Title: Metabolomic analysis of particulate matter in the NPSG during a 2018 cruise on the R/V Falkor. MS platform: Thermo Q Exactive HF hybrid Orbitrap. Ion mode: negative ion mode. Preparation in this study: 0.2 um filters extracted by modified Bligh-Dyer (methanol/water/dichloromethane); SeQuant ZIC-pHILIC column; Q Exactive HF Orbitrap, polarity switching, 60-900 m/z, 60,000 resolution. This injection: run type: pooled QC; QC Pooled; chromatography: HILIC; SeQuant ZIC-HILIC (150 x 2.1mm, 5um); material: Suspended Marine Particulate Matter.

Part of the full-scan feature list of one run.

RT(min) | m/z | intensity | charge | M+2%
3.01 | 257.140 | 1.3e5 | - | -
3.01 | 225.113 | 1.1e5 | - | -
3.01 | 213.073 | 8.9e4 | - | -
3.03 | 200.173 | 1.2e5 | - | -
3.03 | 373.187 | 9.6e4 | - | -
3.04 | 116.933 | 3.6e5 | - | -
3.04 | 137.035 | 3.5e5 | - | -
3.04 | 229.108 | 1.9e5 | - | -
3.04 | 181.958 | 1.1e5 | - | -
3.04 | 84.008 | 1.1e5 | - | -
3.06 | 339.904 | 4.7e5 | - | -
3.06 | 93.045 | 2.1e5 | - | -
3.07 | 60.870 | 6.3e5 | - | -
3.07 | 60.974 | 1.3e5 | - | -
3.07 | 99.019 | 9.3e4 | - | -
3.07 | 191.092 | 9.2e4 | - | -
3.09 | 196.910 | 4.3e5 | - | -
3.09 | 117.055 | 9.1e4 | - | -
3.10 | 129.055 | 3.8e5 | - | -
3.10 | 227.354 | 2.0e5 | - | -
3.10 | 126.904 | 1.9e5 | - | -
3.10 | 283.907 | 1.7e5 | - | -
3.10 | 157.086 | 1.2e5 | - | -
3.10 | 78.918 | 1.1e5 | - | -
3.10 | 261.135 | 8.7e4 | - | -
3.12 | 352.895 | 1.7e5 | - | -
3.12 | 442.853 | 1.6e5 | - | -
3.12 | 98.024 | 1.5e5 | - | -
3.12 | 156.942 | 1.3e5 | - | -
3.14 | 105.045 | 5.8e5 | - | -
3.14 | 120.056 | 5.4e5 | - | -
3.14 | 92.024 | 4.0e5 | - | -
3.14 | 136.051 | 3.9e5 | - | -
3.14 | 82.040 | 3.8e5 | - | -
3.14 | 81.045 | 3.6e5 | - | -
3.14 | 68.013 | 3.5e5 | - | -
3.14 | 124.051 | 2.7e5 | - | -
3.14 | 95.024 | 2.6e5 | - | -
3.14 | 147.067 | 2.2e5 | - | -
3.14 | 122.035 | 2.1e5 | - | -
3.14 | 198.923 | 1.7e5 | - | -
3.14 | 375.203 | 1.6e5 | - | -
3.14 | 391.198 | 1.6e5 | - | -
3.14 | 101.023 | 1.4e5 | - | -
3.14 | 146.071 | 1.4e5 | - | -
3.14 | 111.019 | 8.5e4 | - | -
3.15 | 60.870 | 5.9e5 | - | -
3.17 | 135.970 | 3.9e5 | - | -
3.17 | 245.139 | 1.0e5 | - | -
3.18 | 61.010 | 1.5e5 | - | -
3.18 | 303.145 | 1.3e5 | - | -
3.18 | 336.328 | 1.2e5 | - | -
3.18 | 824.727 | 1.2e5 | - | -
3.23 | 60.980 | 1.8e5 | - | -
3.23 | 169.069 | 1.4e5 | - | -
3.23 | 101.034 | 1.3e5 | - | -
3.24 | 227.202 | 2.3e5 | - | -
3.26 | 307.140 | 1.6e5 | - | -
3.26 | 261.097 | 1.3e5 | - | -
3.26 | 215.165 | 1.2e5 | - | -
3.26 | 331.140 | 1.2e5 | - | -
3.27 | 61.027 | 2.9e5 | - | -
3.27 | 286.923 | 1.2e5 | - | -
3.27 | 249.098 | 1.0e5 | - | -
3.27 | 119.034 | 8.2e4 | - | -
3.27 | 217.071 | 7.9e4 | - | -
3.29 | 65.997 | 2.7e5 | - | -
3.29 | 548.818 | 1.3e5 | - | -
3.29 | 111.019 | 1.3e5 | - | -
3.29 | 311.169 | 1.2e5 | - | -
3.29 | 301.130 | 9.3e4 | - | -
3.30 | 114.935 | 4.3e5 | - | -
3.30 | 189.942 | 7.8e4 | - | -
3.32 | 60.870 | 5.8e5 | - | -
3.33 | 80.964 | 3.1e5 | - | -
3.33 | 257.103 | 1.6e5 | - | -
3.33 | 189.113 | 9.6e4 | - | -
3.35 | 287.114 | 1.5e5 | - | -
3.35 | 182.955 | 1.2e5 | - | -
3.36 | 148.923 | 1.4e5 | - | -
3.36 | 101.034 | 1.2e5 | - | -
3.36 | 247.119 | 1.1e5 | - | -
3.38 | 105.045 | 5.4e5 | - | -
3.38 | 68.013 | 5.2e5 | - | -
3.38 | 148.051 | 5.1e5 | - | -
3.38 | 171.067 | 4.4e5 | - | -
3.38 | 65.013 | 4.3e5 | - | -
3.38 | 150.066 | 3.3e5 | - | -
3.38 | 147.066 | 2.4e5 | - | -
3.38 | 122.035 | 2.3e5 | - | -
3.38 | 110.035 | 2.2e5 | - | -
3.38 | 146.071 | 1.9e5 | - | -
3.38 | 198.078 | 1.9e5 | - | -
3.38 | 61.004 | 1.8e5 | - | -
3.38 | 95.024 | 1.5e5 | - | -
3.38 | 117.091 | 1.1e5 | - | -
3.38 | 157.015 | 8.9e4 | - | -
3.39 | 194.076 | 2.3e5 | - | -
3.39 | 293.176 | 1.8e5 | - | -
3.39 | 303.145 | 1.5e5 | - | -
